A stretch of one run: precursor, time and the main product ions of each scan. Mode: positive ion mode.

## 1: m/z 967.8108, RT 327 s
451.282:215 452.284:62 495.272:999 496.274:240 497.277:65

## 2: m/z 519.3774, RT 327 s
137.139:88 217.019:105 231.181:102 245.009:145 257.228:110 435.217:90 439.244:269 440.240:103 441.277:88 448.273:108 457.283:113 463.249:110 502.238:139 517.253:999

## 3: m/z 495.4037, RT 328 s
451.402:183 452.407:46 453.408:9 495.405:999

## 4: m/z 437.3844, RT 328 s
241.223:146 260.224:126 271.282:105 279.247:238 287.214:118 291.253:142 303.264:107 307.250:141 359.336:120 377.346:999 379.376:176 399.359:178 409.381:112 437.386:334

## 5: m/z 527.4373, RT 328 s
123.074:18 137.171:15 221.097:27 451.396:40 452.412:29 453.352:18 481.418:16 486.906:18 495.401:109 496.405:52 509.419:21 510.440:16 525.422:56 527.439:999

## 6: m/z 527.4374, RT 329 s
182.140:184 189.232:177 238.258:201 251.759:194 281.260:211 282.276:184 424.450:188 448.522:304 449.487:194 451.522:402 453.481:184 495.536:999 496.539:406 525.558:443

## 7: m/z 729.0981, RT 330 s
123.107:113 311.325:239 311.827:108 379.465:163 448.512:999 449.015:541 449.517:210 455.525:128 473.542:115 684.779:102 685.276:123 685.782:97 706.790:107 707.289:140

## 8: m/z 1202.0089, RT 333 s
379.361:247 429.415:269 430.420:179 448.393:999 448.893:439 449.398:226 473.417:309 684.600:163 939.782:190 940.787:190 964.804:257 965.310:347 965.801:330 985.797:167

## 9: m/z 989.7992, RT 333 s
201.103:70 412.374:62 451.389:81 467.361:61 473.421:84 475.388:68 483.400:73 512.398:117 513.414:119 517.392:999 518.394:325 519.396:110 520.398:71 989.800:165

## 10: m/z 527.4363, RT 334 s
135.078:170 158.960:145 221.038:132 227.150:172 387.697:140 423.228:135 448.270:250 449.272:147 481.287:132 483.311:142 486.285:207 486.776:132 509.296:407 525.283:999

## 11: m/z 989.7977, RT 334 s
298.120:55 379.244:52 461.238:53 473.291:76 474.284:75 501.221:84 503.295:52 503.366:64 505.285:65 511.281:54 517.254:999 518.256:172 519.256:90 984.507:60

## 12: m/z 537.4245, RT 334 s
451.279:134 452.285:85 492.285:34 495.271:999 496.274:304 497.277:82 535.267:35

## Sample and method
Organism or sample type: Cyanobacteria
Acquired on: maXis
Preparation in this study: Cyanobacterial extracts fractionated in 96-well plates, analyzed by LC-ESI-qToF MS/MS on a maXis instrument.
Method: LC-ESI-qToF MS/MS, maXis
Title: Cyanobacteria
